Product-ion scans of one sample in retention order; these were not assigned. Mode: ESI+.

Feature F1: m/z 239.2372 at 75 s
[
181.0859[1.00]
195.1222[0.86]
95.0860[0.65]
138.0269[0.59]
149.1352[0.58]
205.1206[0.57]
175.1141[0.55]
199.1781[0.55]
220.1656[0.55]
157.1100[0.54]
193.1196[0.54]
155.0659[0.52]
109.0986[0.50]
217.0148[0.50]
221.1224[0.50]
86.1062[0.49]
87.0403[0.48]
145.0461[0.46]
222.0991[0.46]
107.0834[0.46]
156.9630[0.44]
175.1451[0.44]
]

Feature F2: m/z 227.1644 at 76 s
[
191.1452[1.00]
209.1540[0.82]
114.0901[0.59]
170.0574[0.55]
167.0711[0.51]
167.1056[0.50]
123.0790[0.43]
211.1752[0.42]
99.0468[0.39]
191.1080[0.38]
184.9692[0.37]
127.1152[0.35]
135.0812[0.34]
149.1332[0.34]
169.0479[0.34]
190.0899[0.34]
121.1048[0.34]
211.0296[0.33]
169.0812[0.32]
210.1295[0.32]
155.0650[0.32]
145.9286[0.31]
]

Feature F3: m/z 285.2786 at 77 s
[
285.2788[1.00]
193.0009[0.66]
139.0425[0.66]
252.0546[0.64]
97.0999[0.61]
198.0435[0.55]
203.0858[0.52]
164.9656[0.51]
85.1037[0.50]
141.0894[0.48]
182.1626[0.48]
204.0616[0.48]
206.9846[0.48]
123.0465[0.46]
226.9996[0.46]
263.0612[0.46]
121.0983[0.45]
140.0829[0.45]
195.0973[0.45]
105.0300[0.44]
183.1012[0.44]
251.0488[0.44]
]

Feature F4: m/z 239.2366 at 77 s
[
193.0534[1.00]
223.1296[0.95]
97.1011[0.90]
123.1193[0.89]
221.0811[0.82]
119.0852[0.80]
112.0883[0.77]
237.1109[0.76]
119.0093[0.75]
177.1345[0.74]
210.0805[0.74]
151.0448[0.72]
167.0480[0.72]
145.1012[0.70]
95.0858[0.68]
167.0737[0.68]
199.0856[0.68]
127.0749[0.64]
199.0211[0.64]
105.0300[0.63]
179.0713[0.62]
179.1032[0.62]
]

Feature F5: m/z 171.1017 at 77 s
[
171.1043[1.00]
111.0468[0.33]
153.0926[0.33]
135.0790[0.31]
125.0927[0.30]
97.0678[0.26]
99.0442[0.23]
153.1228[0.22]
95.0492[0.22]
93.0686[0.21]
129.0554[0.21]
104.9078[0.19]
140.0288[0.19]
88.9537[0.19]
107.0823[0.19]
111.0813[0.19]
81.0684[0.18]
169.0608[0.17]
112.0083[0.17]
115.0970[0.17]
109.1029[0.17]
152.9639[0.17]
]

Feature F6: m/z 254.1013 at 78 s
[
125.0993[1.00]
233.0691[0.88]
124.0431[0.82]
182.0526[0.82]
141.9953[0.73]
121.9706[0.72]
135.0766[0.72]
198.0183[0.72]
121.0995[0.71]
107.0835[0.70]
234.0687[0.70]
237.1538[0.65]
193.1225[0.64]
238.0793[0.64]
95.0860[0.62]
165.0550[0.62]
159.0823[0.61]
172.0951[0.61]
192.1457[0.61]
99.0462[0.60]
112.0820[0.60]
154.1316[0.60]
]

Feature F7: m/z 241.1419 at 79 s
[
241.1402[1.00]
239.1234[0.41]
206.1229[0.40]
126.1086[0.39]
207.1364[0.35]
181.0935[0.33]
170.0782[0.32]
222.0725[0.32]
101.0586[0.31]
199.9758[0.31]
121.0632[0.31]
181.0575[0.31]
223.1294[0.31]
123.0465[0.30]
183.0974[0.30]
195.0031[0.30]
187.1140[0.29]
95.0492[0.29]
133.0625[0.29]
165.0933[0.29]
174.0392[0.29]
183.1009[0.28]
]

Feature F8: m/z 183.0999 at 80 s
[
183.0984[1.00]
141.9584[0.13]
165.0911[0.10]
159.9667[0.06]
123.0421[0.06]
156.1391[0.05]
97.9669[0.05]
99.0442[0.04]
167.1011[0.04]
157.1393[0.04]
98.9770[0.04]
166.0976[0.03]
163.0866[0.03]
149.0597[0.03]
123.0805[0.03]
125.0605[0.03]
180.0357[0.03]
140.9755[0.03]
155.0718[0.03]
143.0562[0.03]
97.9945[0.02]
139.1105[0.02]
]

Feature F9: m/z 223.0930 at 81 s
[
223.0939[1.00]
99.0146[0.29]
193.0838[0.25]
123.0774[0.24]
205.0870[0.23]
99.0442[0.23]
137.0268[0.23]
156.1125[0.23]
116.0417[0.22]
141.9527[0.22]
207.1002[0.22]
206.0801[0.21]
207.0201[0.21]
149.0264[0.21]
167.0737[0.21]
161.1047[0.20]
181.0133[0.20]
187.0950[0.19]
197.0250[0.19]
187.1141[0.18]
205.1622[0.18]
95.0453[0.17]
]

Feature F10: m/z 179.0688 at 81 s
[
179.0680[1.00]
163.1323[0.56]
135.0374[0.56]
163.1103[0.48]
167.0609[0.44]
147.1150[0.42]
149.0771[0.41]
163.0688[0.39]
135.1182[0.38]
95.0841[0.37]
119.0462[0.37]
107.0753[0.35]
99.0442[0.34]
167.0069[0.33]
157.9610[0.33]
147.0451[0.32]
143.1038[0.28]
110.0351[0.27]
151.0448[0.24]
103.9185[0.04]
]

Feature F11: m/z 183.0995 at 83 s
[
183.0998[1.00]
156.1371[0.16]
141.9583[0.13]
97.9671[0.12]
125.0621[0.08]
159.9688[0.06]
165.0882[0.06]
95.0854[0.06]
123.0436[0.06]
155.0700[0.05]
113.9626[0.04]
85.0652[0.03]
157.9784[0.03]
140.0437[0.03]
119.0440[0.03]
147.1174[0.03]
167.1086[0.03]
149.1013[0.03]
167.0686[0.03]
137.0958[0.03]
165.1254[0.02]
131.9731[0.02]
]

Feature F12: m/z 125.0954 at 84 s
[
125.0938[1.00]
107.0506[0.31]
97.0619[0.23]
106.0491[0.21]
]

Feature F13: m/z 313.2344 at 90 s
[
313.2361[1.00]
183.0932[0.25]
157.0863[0.23]
130.1615[0.16]
223.1403[0.16]
127.1467[0.16]
243.0591[0.15]
178.0672[0.15]
111.1199[0.15]
267.0682[0.15]
309.1705[0.15]
243.1149[0.13]
252.0894[0.13]
252.9771[0.13]
181.0785[0.13]
206.0658[0.13]
233.1693[0.13]
95.0880[0.12]
247.0988[0.12]
311.2224[0.12]
86.0951[0.11]
187.0624[0.11]
]

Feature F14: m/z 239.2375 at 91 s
[
222.1508[1.00]
193.0921[0.98]
163.1221[0.91]
83.0331[0.88]
99.0502[0.82]
133.0854[0.80]
107.0526[0.79]
109.1029[0.78]
208.0253[0.78]
143.1038[0.75]
145.0438[0.74]
99.0779[0.73]
150.9862[0.72]
167.0635[0.71]
221.1846[0.69]
98.0949[0.66]
223.1344[0.66]
93.0672[0.65]
174.0105[0.65]
181.0588[0.65]
137.0920[0.62]
177.1161[0.62]
]

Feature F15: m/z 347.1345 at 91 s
[
185.0791[1.00]
153.0543[0.26]
283.0376[0.23]
209.1307[0.22]
215.0863[0.22]
299.1096[0.22]
331.1832[0.21]
159.1024[0.20]
110.0372[0.20]
260.1609[0.19]
199.0700[0.18]
253.1068[0.18]
270.1244[0.18]
185.0179[0.18]
191.0863[0.18]
336.9643[0.17]
233.1511[0.17]
239.0496[0.17]
345.2041[0.16]
347.1327[0.16]
293.1773[0.16]
139.0425[0.16]
]

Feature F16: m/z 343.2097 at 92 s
[
183.0991[1.00]
185.0694[0.27]
169.0454[0.24]
192.0742[0.24]
190.0682[0.23]
327.0911[0.21]
222.0312[0.21]
240.0960[0.20]
128.0247[0.20]
327.2034[0.19]
127.1131[0.19]
205.0114[0.18]
256.1651[0.17]
273.1849[0.17]
301.1279[0.17]
343.2118[0.17]
129.0887[0.16]
184.0997[0.16]
181.0482[0.16]
206.1002[0.16]
296.1259[0.16]
321.1094[0.16]
]

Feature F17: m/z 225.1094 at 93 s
[
225.1121[1.00]
123.0819[0.80]
207.1424[0.36]
180.1292[0.28]
109.0676[0.25]
184.0916[0.24]
142.1020[0.23]
95.0880[0.23]
162.0601[0.23]
189.1253[0.21]
149.0976[0.20]
120.0178[0.20]
167.0713[0.20]
207.1025[0.20]
154.0207[0.19]
167.1061[0.19]
173.1305[0.18]
119.0810[0.18]
147.0862[0.18]
127.1114[0.17]
178.0142[0.17]
198.1416[0.17]
]

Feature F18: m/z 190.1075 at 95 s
[
167.9779[1.00]
190.1094[0.67]
130.0851[0.42]
149.9661[0.41]
125.9859[0.36]
105.9739[0.35]
173.0846[0.35]
164.0146[0.33]
165.9809[0.28]
171.1121[0.28]
103.0549[0.27]
180.0546[0.26]
166.9890[0.26]
131.0908[0.24]
144.9624[0.23]
125.1349[0.23]
146.9848[0.22]
174.0760[0.22]
111.0782[0.22]
126.0997[0.21]
158.1109[0.21]
171.9814[0.21]
]

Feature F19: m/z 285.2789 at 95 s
[
285.2805[1.00]
192.0824[0.55]
171.1013[0.52]
183.0975[0.48]
246.9800[0.41]
184.0376[0.39]
86.1080[0.36]
137.0495[0.34]
196.0732[0.33]
157.0842[0.32]
150.1251[0.31]
193.1225[0.31]
147.1198[0.30]
210.1929[0.30]
93.0691[0.30]
157.1026[0.29]
193.0811[0.29]
231.1438[0.28]
118.0894[0.27]
241.1042[0.27]
258.0680[0.27]
197.0627[0.27]
]

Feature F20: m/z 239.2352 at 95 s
[
113.0607[1.00]
229.0470[0.99]
208.2089[0.95]
97.1109[0.89]
188.0589[0.86]
141.0894[0.84]
223.1433[0.82]
159.0222[0.80]
181.0562[0.80]
219.0933[0.79]
205.1565[0.77]
193.1280[0.76]
223.0572[0.76]
141.0517[0.75]
142.1209[0.75]
123.0444[0.72]
165.0907[0.72]
137.1362[0.71]
84.9626[0.70]
199.0604[0.70]
223.1147[0.70]
129.0525[0.69]
]

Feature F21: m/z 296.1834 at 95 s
[
183.0997[1.00]
184.1050[0.49]
175.0899[0.23]
257.2549[0.22]
235.1055[0.20]
143.1062[0.19]
231.1277[0.17]
111.1432[0.17]
115.0778[0.16]
208.0655[0.15]
91.0567[0.15]
245.1401[0.15]
183.0733[0.15]
241.9817[0.15]
203.0859[0.14]
190.0242[0.14]
183.1513[0.13]
198.0547[0.13]
251.0677[0.13]
190.0927[0.12]
129.0931[0.12]
181.1097[0.12]
]

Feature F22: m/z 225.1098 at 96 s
[
225.1083[1.00]
209.1518[0.47]
207.1708[0.38]
207.1000[0.38]
185.0530[0.28]
107.0897[0.28]
209.1202[0.26]
194.0713[0.25]
114.0882[0.25]
149.0956[0.25]
149.1280[0.24]
154.0724[0.24]
135.0836[0.24]
85.0652[0.23]
179.0341[0.23]
127.1175[0.23]
202.0135[0.23]
122.1001[0.22]
192.0934[0.22]
215.0630[0.22]
180.0223[0.22]
208.0597[0.22]
]

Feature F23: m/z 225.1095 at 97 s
[
225.1103[1.00]
207.1365[0.40]
114.0939[0.18]
137.0940[0.16]
146.0584[0.13]
206.1130[0.13]
141.9622[0.12]
165.1291[0.11]
149.0383[0.11]
207.0989[0.11]
207.0688[0.11]
91.0548[0.10]
129.0977[0.10]
181.0868[0.10]
125.0571[0.10]
159.9713[0.10]
183.0927[0.10]
115.0395[0.09]
121.1030[0.09]
149.0941[0.09]
190.1037[0.09]
94.0749[0.09]
]

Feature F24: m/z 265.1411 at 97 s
[
265.1400[1.00]
177.0579[0.14]
183.1191[0.14]
223.0929[0.14]
99.0475[0.13]
207.0945[0.13]
109.0987[0.13]
114.0904[0.13]
247.1269[0.13]
249.1475[0.13]
139.1574[0.12]
166.9941[0.12]
255.1446[0.12]
180.1028[0.12]
207.1386[0.12]
111.0782[0.12]
249.0247[0.12]
247.1863[0.11]
127.0727[0.11]
143.1062[0.11]
209.1132[0.11]
200.0827[0.10]
]

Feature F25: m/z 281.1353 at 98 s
[
149.0251[1.00]
111.0819[0.75]
124.0897[0.70]
150.0275[0.69]
181.0695[0.66]
214.1107[0.62]
134.1034[0.59]
95.0872[0.58]
119.0506[0.57]
161.0938[0.56]
216.9769[0.56]
241.1135[0.56]
202.0616[0.54]
180.0677[0.52]
245.1656[0.52]
263.0968[0.52]
96.0792[0.51]
176.0145[0.51]
216.0759[0.51]
247.1301[0.51]
253.9647[0.50]
265.2617[0.50]
]

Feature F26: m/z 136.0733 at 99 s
[
136.0759[1.00]
107.0670[0.36]
122.0321[0.36]
108.0113[0.36]
91.0719[0.33]
121.0545[0.33]
124.0476[0.30]
125.0171[0.28]
89.0588[0.25]
107.0815[0.11]
]

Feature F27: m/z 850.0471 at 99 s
[
807.9977[1.00]
809.0014[0.33]
850.0406[0.32]
810.0157[0.30]
543.9675[0.29]
563.9650[0.29]
351.0191[0.25]
431.9483[0.25]
675.9764[0.22]
291.1046[0.22]
266.0232[0.21]
808.4737[0.21]
403.1107[0.21]
265.0707[0.21]
379.0220[0.21]
197.0293[0.20]
347.3155[0.20]
359.9473[0.20]
498.1028[0.20]
367.1036[0.19]
663.1362[0.19]
244.9254[0.19]
]

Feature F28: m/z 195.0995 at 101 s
[
136.0727[1.00]
177.0552[0.38]
158.0484[0.37]
135.0457[0.35]
137.0594[0.34]
97.9925[0.30]
173.0493[0.29]
185.0449[0.28]
150.0885[0.27]
181.0534[0.27]
183.0679[0.27]
136.9593[0.26]
154.9496[0.25]
95.0550[0.25]
109.0987[0.24]
154.1217[0.24]
149.0966[0.24]
185.0719[0.23]
109.0655[0.22]
131.0521[0.22]
133.0924[0.22]
177.9796[0.22]
]

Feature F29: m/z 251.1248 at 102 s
[
251.1260[1.00]
174.0733[0.33]
119.0874[0.32]
133.0258[0.31]
189.0853[0.30]
215.1183[0.30]
126.0573[0.27]
206.0829[0.27]
171.0102[0.26]
165.0141[0.25]
217.9912[0.25]
136.0697[0.25]
153.0894[0.24]
195.1001[0.24]
123.0818[0.23]
95.0492[0.23]
234.0930[0.22]
127.1444[0.21]
233.0754[0.20]
121.0283[0.19]
147.0378[0.19]
160.0844[0.19]
]

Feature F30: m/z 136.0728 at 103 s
[
136.0752[1.00]
126.0439[0.59]
79.0177[0.48]
95.0531[0.36]
89.0584[0.30]
104.0118[0.30]
134.0550[0.29]
114.0161[0.25]
112.0294[0.16]
]

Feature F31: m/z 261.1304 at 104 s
[
261.1299[1.00]
243.1162[0.18]
227.1644[0.16]
209.1767[0.16]
193.0507[0.14]
143.1094[0.14]
243.0337[0.13]
200.9920[0.13]
183.1433[0.13]
238.0578[0.13]
86.0951[0.12]
112.0841[0.12]
225.0181[0.12]
171.0805[0.11]
170.9892[0.11]
144.9983[0.11]
183.0572[0.11]
239.0343[0.11]
83.0856[0.10]
152.1071[0.10]
183.1056[0.10]
203.0009[0.10]
]

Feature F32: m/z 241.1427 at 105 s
[
241.1409[1.00]
183.0957[0.63]
225.1464[0.50]
197.0753[0.48]
223.1433[0.47]
163.0637[0.41]
218.0382[0.41]
205.0938[0.40]
149.0625[0.40]
107.0817[0.39]
167.1079[0.37]
105.0728[0.36]
201.0596[0.36]
81.0326[0.34]
208.9698[0.34]
195.0724[0.34]
95.0841[0.33]
181.0882[0.33]
179.0315[0.33]
193.0468[0.33]
151.0766[0.32]
112.0862[0.31]
]

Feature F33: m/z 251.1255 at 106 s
[
251.1249[1.00]
125.0963[0.50]
150.0486[0.49]
195.0946[0.49]
82.0289[0.48]
83.0204[0.47]
167.1149[0.42]
170.1249[0.41]
165.0295[0.39]
136.0721[0.38]
139.0379[0.37]
232.0748[0.37]
101.0946[0.36]
233.0753[0.35]
199.0704[0.35]
229.0140[0.35]
171.1351[0.34]
197.1325[0.34]
85.1001[0.33]
91.0510[0.32]
173.1461[0.32]
214.0729[0.32]
]

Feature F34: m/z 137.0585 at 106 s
[
137.0603[1.00]
106.0439[0.46]
119.9764[0.45]
93.0653[0.44]
120.9736[0.43]
97.0247[0.30]
]

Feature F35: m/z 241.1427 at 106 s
[
125.0616[1.00]
223.1330[0.61]
225.0391[0.56]
149.1014[0.56]
205.1508[0.50]
140.0477[0.49]
99.0462[0.47]
241.1449[0.45]
183.1030[0.44]
167.0969[0.43]
143.1075[0.41]
179.1140[0.40]
90.0653[0.40]
195.1307[0.40]
129.0570[0.37]
96.0558[0.36]
165.0522[0.35]
182.0848[0.35]
225.0755[0.35]
165.1291[0.34]
199.0408[0.34]
128.9825[0.33]
]

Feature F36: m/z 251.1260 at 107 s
[
251.1257[1.00]
209.1883[0.27]
188.0808[0.26]
93.0672[0.24]
174.0697[0.24]
162.1334[0.23]
147.0451[0.23]
209.1452[0.22]
215.1651[0.22]
107.0897[0.22]
200.0743[0.20]
249.1154[0.19]
207.0831[0.18]
227.0387[0.18]
235.1742[0.18]
233.0906[0.18]
126.1020[0.17]
220.1245[0.17]
240.0559[0.17]
213.0735[0.17]
219.9771[0.17]
124.1163[0.17]
]

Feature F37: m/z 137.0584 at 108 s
[
137.0597[1.00]
94.0729[0.51]
111.0971[0.25]
126.0417[0.25]
114.9691[0.20]
81.0684[0.13]
]

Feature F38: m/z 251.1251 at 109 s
[
251.1255[1.00]
209.0848[0.23]
211.0094[0.21]
91.0605[0.21]
170.0471[0.19]
209.0531[0.19]
193.0922[0.19]
111.0573[0.18]
203.0746[0.17]
141.0895[0.17]
139.0707[0.17]
209.1825[0.17]
133.1038[0.16]
93.0729[0.16]
155.1155[0.16]
199.0660[0.16]
211.0977[0.16]
109.0302[0.15]
233.1542[0.15]
235.1894[0.15]
155.0314[0.14]
234.1448[0.14]
]

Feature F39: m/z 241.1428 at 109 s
[
241.1449[1.00]
183.1003[0.91]
139.0800[0.40]
143.1088[0.40]
99.0819[0.39]
90.0634[0.37]
191.1028[0.36]
191.1467[0.36]
200.9554[0.35]
207.1060[0.33]
99.0423[0.32]
125.0949[0.32]
129.0909[0.32]
89.0588[0.31]
97.0678[0.31]
115.0779[0.31]
180.0464[0.31]
225.0719[0.30]
109.0634[0.30]
165.0962[0.30]
197.0879[0.30]
165.1240[0.29]
]

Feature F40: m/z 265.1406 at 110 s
[
265.1415[1.00]
137.0291[0.42]
223.1344[0.31]
93.0710[0.29]
83.0494[0.29]
214.0874[0.28]
247.1435[0.26]
173.0415[0.26]
108.0216[0.25]
121.1049[0.25]
135.0859[0.25]
209.0387[0.25]
237.1171[0.24]
161.0291[0.23]
139.0753[0.23]
226.9607[0.23]
157.0628[0.22]
249.1432[0.22]
158.0585[0.21]
207.0974[0.21]
220.0655[0.21]
171.1137[0.20]
]

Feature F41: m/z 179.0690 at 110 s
[
90.9808[1.00]
179.0680[1.00]
123.0510[0.96]
107.0732[0.90]
136.0257[0.90]
151.0179[0.89]
85.0286[0.88]
122.0562[0.88]
151.0741[0.88]
161.0947[0.88]
133.0281[0.81]
91.0396[0.79]
92.0515[0.79]
170.0782[0.79]
94.0286[0.78]
157.0379[0.78]
147.0379[0.75]
161.0618[0.74]
117.9317[0.73]
160.9761[0.73]
125.0971[0.68]
132.9731[0.67]
]

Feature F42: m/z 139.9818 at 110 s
[
139.9825[1.00]
97.0641[0.90]
95.0850[0.77]
116.9663[0.67]
113.0924[0.57]
98.9527[0.55]
125.0237[0.55]
121.0349[0.41]
126.9629[0.41]
93.0691[0.40]
121.9684[0.40]
127.0301[0.40]
128.0202[0.40]
82.0253[0.36]
136.0511[0.36]
127.0055[0.36]
83.0838[0.35]
117.9620[0.34]
112.0694[0.33]
123.0797[0.33]
99.0403[0.32]
122.0584[0.32]
]

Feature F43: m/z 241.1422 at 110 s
[
241.1461[1.00]
127.0480[0.56]
223.1248[0.52]
143.1091[0.48]
141.0304[0.47]
159.0874[0.45]
219.0728[0.45]
199.0660[0.44]
123.1149[0.42]
115.0778[0.41]
195.1362[0.40]
116.9644[0.40]
99.0442[0.38]
144.0925[0.38]
179.0714[0.38]
185.0803[0.38]
136.9291[0.38]
109.0302[0.37]
125.0949[0.37]
140.0453[0.37]
183.0330[0.37]
209.0790[0.36]
]

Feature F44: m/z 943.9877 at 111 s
[
943.9902[1.00]
116.0438[0.50]
195.1390[0.37]
445.9384[0.36]
438.0475[0.31]
420.2040[0.28]
447.0474[0.28]
628.1877[0.26]
897.1953[0.25]
324.8929[0.25]
671.3423[0.23]
743.9284[0.23]
377.1549[0.22]
535.0532[0.22]
732.3430[0.21]
750.1990[0.21]
849.2390[0.21]
383.1629[0.19]
696.4050[0.18]
806.9255[0.17]
604.1758[0.17]
607.8855[0.17]
]

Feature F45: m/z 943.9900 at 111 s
[
943.9871[1.00]
133.0556[0.37]
220.2130[0.37]
649.1374[0.35]
313.0171[0.33]
783.1587[0.28]
247.0675[0.27]
260.0935[0.27]
759.1116[0.27]
383.0889[0.26]
819.7217[0.26]
818.5268[0.25]
404.1331[0.25]
283.0142[0.24]
560.5687[0.24]
674.6790[0.24]
455.0948[0.23]
503.1558[0.22]
701.2241[0.22]
500.1769[0.21]
678.1122[0.21]
330.9517[0.21]
]

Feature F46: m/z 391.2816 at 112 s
[
149.0232[1.00]
167.0359[0.79]
177.1081[0.71]
151.0448[0.62]
227.1105[0.60]
292.9425[0.55]
314.1753[0.55]
174.0839[0.52]
183.0948[0.50]
346.0864[0.50]
299.1439[0.48]
345.1772[0.48]
193.0838[0.48]
130.1592[0.46]
223.0891[0.45]
179.1166[0.44]
183.1190[0.44]
256.2699[0.44]
348.2014[0.44]
355.1019[0.43]
195.0057[0.42]
249.1453[0.42]
]

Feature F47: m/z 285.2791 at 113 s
[
285.2771[1.00]
251.1623[0.75]
261.1784[0.50]
93.0691[0.50]
275.1631[0.50]
136.1161[0.46]
207.1346[0.43]
241.0487[0.42]
258.0169[0.42]
180.0384[0.41]
178.1680[0.40]
200.0795[0.39]
129.0525[0.39]
150.1300[0.39]
185.0801[0.39]
263.1355[0.39]
113.0544[0.38]
153.1583[0.38]
139.0074[0.37]
243.9867[0.37]
257.0726[0.37]
173.0153[0.36]
]

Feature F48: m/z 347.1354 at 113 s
[
185.0807[1.00]
203.0530[0.23]
236.9365[0.19]
217.0866[0.19]
260.0711[0.18]
91.0377[0.17]
199.0267[0.17]
257.2447[0.16]
305.2470[0.16]
186.0830[0.15]
306.0951[0.15]
199.0660[0.15]
181.0802[0.15]
287.1193[0.15]
347.1302[0.14]
154.0650[0.14]
115.0693[0.14]
153.0512[0.14]
177.0526[0.14]
183.0963[0.14]
300.1454[0.14]
127.0077[0.13]
]

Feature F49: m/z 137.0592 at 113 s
[
137.0612[1.00]
79.0194[0.65]
120.0483[0.49]
119.0462[0.42]
121.0283[0.38]
93.0719[0.36]
119.9742[0.32]
109.0655[0.28]
]

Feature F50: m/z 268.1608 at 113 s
[
249.1464[1.00]
229.2271[0.98]
268.1587[0.90]
187.0760[0.84]
246.1715[0.68]
97.1030[0.58]
250.0230[0.54]
251.1289[0.52]
215.1184[0.51]
249.0495[0.50]
126.0975[0.49]
216.9769[0.49]
120.8840[0.47]
228.2384[0.47]
179.9984[0.46]
196.1234[0.46]
208.1200[0.46]
146.0560[0.45]
203.0746[0.45]
157.0960[0.45]
103.0393[0.44]
151.0766[0.44]
]

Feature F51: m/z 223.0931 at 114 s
[
223.0933[1.00]
204.0504[0.17]
207.1403[0.17]
107.0876[0.17]
123.0812[0.17]
83.0874[0.16]
121.1035[0.16]
219.0552[0.16]
143.0705[0.15]
141.9551[0.14]
111.0112[0.13]
207.1060[0.13]
98.9691[0.13]
99.0403[0.13]
121.0611[0.13]
179.1166[0.13]
201.0935[0.13]
195.0502[0.13]
221.0724[0.13]
107.0486[0.12]
177.0897[0.12]
169.1074[0.11]
]

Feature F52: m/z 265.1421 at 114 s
[
265.1428[1.00]
249.1508[0.56]
225.1047[0.37]
194.0990[0.28]
143.0515[0.27]
241.0734[0.27]
112.9931[0.24]
245.0779[0.24]
204.9971[0.24]
97.0639[0.23]
191.0726[0.22]
229.1193[0.22]
99.0423[0.22]
234.0962[0.20]
125.0616[0.20]
147.0765[0.20]
163.0765[0.20]
180.1024[0.19]
181.0990[0.19]
191.1083[0.19]
205.0768[0.19]
158.9696[0.18]
]

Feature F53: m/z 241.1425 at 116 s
[
181.0822[1.00]
241.1452[0.96]
141.0895[0.79]
159.0799[0.58]
183.0982[0.55]
191.1523[0.54]
109.0676[0.54]
155.0660[0.52]
223.1374[0.47]
95.0531[0.46]
183.1433[0.46]
210.0316[0.44]
170.9895[0.40]
121.1005[0.39]
200.2008[0.39]
184.0997[0.38]
97.0247[0.36]
143.1038[0.36]
170.0161[0.36]
181.0455[0.36]
147.0668[0.35]
207.0974[0.34]
]

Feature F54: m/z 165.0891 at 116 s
[
123.0810[1.00]
107.0568[0.81]
155.0462[0.70]
148.0932[0.64]
95.0841[0.58]
124.0786[0.56]
165.0907[0.53]
109.9559[0.51]
151.0448[0.48]
158.0735[0.48]
147.0840[0.47]
119.0853[0.44]
162.2043[0.43]
146.0368[0.42]
107.0846[0.38]
117.0891[0.32]
108.9306[0.25]
]

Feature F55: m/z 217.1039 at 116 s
[
217.1063[1.00]
144.0782[0.78]
199.0969[0.56]
151.0522[0.55]
199.1277[0.54]
182.0875[0.53]
113.0629[0.51]
157.0852[0.51]
111.0468[0.49]
208.0913[0.49]
171.1013[0.48]
97.0704[0.48]
140.0194[0.48]
173.0822[0.48]
165.0984[0.43]
176.0093[0.41]
196.0315[0.41]
155.0710[0.41]
175.0926[0.41]
176.0990[0.40]
182.0473[0.40]
107.0444[0.39]
]

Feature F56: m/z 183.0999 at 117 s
[
183.1003[1.00]
159.9688[0.26]
141.9583[0.21]
165.0889[0.21]
155.0681[0.14]
156.1379[0.11]
95.0505[0.11]
107.0814[0.11]
123.0788[0.11]
150.1105[0.09]
97.9694[0.09]
137.0943[0.08]
123.0437[0.07]
140.0453[0.07]
126.0461[0.06]
138.0994[0.06]
127.0749[0.06]
109.1055[0.06]
147.0813[0.06]
159.9436[0.06]
119.0831[0.05]
147.1174[0.05]
]

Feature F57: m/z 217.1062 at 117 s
[
141.0895[1.00]
181.0936[0.72]
147.0788[0.64]
183.0962[0.59]
99.0434[0.56]
163.0815[0.54]
173.0868[0.54]
165.0856[0.49]
173.1173[0.45]
174.0078[0.45]
201.0878[0.45]
135.1160[0.44]
183.1118[0.44]
181.1150[0.43]
111.0740[0.43]
95.0841[0.42]
201.1527[0.36]
157.0852[0.35]
197.1325[0.35]
199.0940[0.34]
199.1350[0.33]
119.0831[0.33]
]

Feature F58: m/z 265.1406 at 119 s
[
265.1398[1.00]
223.0939[0.53]
249.1168[0.42]
263.1323[0.37]
209.1182[0.35]
200.0743[0.34]
149.1022[0.33]
165.0864[0.32]
109.1000[0.31]
125.0304[0.29]
99.1195[0.28]
160.0694[0.28]
85.1038[0.27]
97.0619[0.27]
206.0659[0.27]
223.0454[0.27]
246.0655[0.27]
141.0541[0.26]
206.0859[0.26]
169.0635[0.25]
150.1300[0.25]
229.1373[0.25]
]

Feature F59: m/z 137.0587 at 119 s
[
137.0621[1.00]
114.9819[0.76]
108.0877[0.55]
91.0529[0.54]
92.0477[0.52]
93.0691[0.50]
95.0434[0.49]
96.9953[0.49]
126.0551[0.43]
119.0484[0.42]
81.0720[0.36]
98.9750[0.28]
]

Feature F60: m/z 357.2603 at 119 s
[
355.2801[1.00]
357.2610[0.93]
268.0927[0.37]
339.0770[0.34]
177.1002[0.33]
183.0999[0.32]
207.1432[0.32]
252.1084[0.31]
197.0867[0.29]
193.0867[0.28]
261.1367[0.28]
355.3531[0.28]
141.0257[0.27]
265.1420[0.26]
167.1458[0.25]
261.0917[0.25]
283.1146[0.25]
296.0779[0.25]
343.0974[0.25]
217.0472[0.25]
311.0751[0.24]
321.0879[0.24]
]

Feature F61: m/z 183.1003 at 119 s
[
183.0999[1.00]
141.9576[0.37]
159.9699[0.24]
156.1373[0.23]
123.0449[0.16]
165.0911[0.14]
167.1072[0.13]
157.1539[0.11]
97.9683[0.11]
140.0469[0.10]
155.0693[0.10]
137.0594[0.09]
153.0555[0.09]
125.0620[0.08]
155.9809[0.07]
85.0652[0.07]
125.9886[0.07]
159.0723[0.07]
166.0972[0.07]
137.1269[0.07]
95.0488[0.06]
113.9602[0.06]
]

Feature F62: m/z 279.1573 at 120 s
[
149.0212[1.00]
261.0692[0.31]
219.1140[0.29]
177.0605[0.26]
241.0209[0.26]
260.1320[0.24]
181.0909[0.24]
205.0814[0.23]
208.0454[0.22]
236.0255[0.21]
225.1404[0.21]
95.0841[0.21]
123.0907[0.20]
279.1561[0.20]
231.0794[0.20]
263.2173[0.19]
199.0688[0.19]
245.2397[0.19]
171.0857[0.19]
247.0925[0.19]
80.9467[0.18]
127.0368[0.18]
]

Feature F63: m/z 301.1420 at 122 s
[
137.0607[1.00]
301.1416[0.54]
223.1373[0.46]
284.2026[0.45]
145.0150[0.39]
139.0800[0.38]
170.0756[0.37]
159.1149[0.36]
226.0690[0.36]
141.0871[0.35]
283.0910[0.35]
109.1070[0.35]
279.0980[0.35]
97.0619[0.34]
104.0705[0.34]
151.0448[0.32]
259.2509[0.32]
267.1600[0.31]
256.0312[0.30]
100.9867[0.30]
243.0218[0.30]
279.0748[0.29]
]

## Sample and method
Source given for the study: environmental samples
MS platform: maXis
Study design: MS/MS data were collected from surfaces inside houses along a gradient of urbanization in the Amazon. Samples are from walls and floors in kitchens, bedrooms and living rooms of villages.
Material: house surface swab
Setting: houses along an urbanization gradient, Amazon
Project: Amazon urbanization - housing analysis
Repository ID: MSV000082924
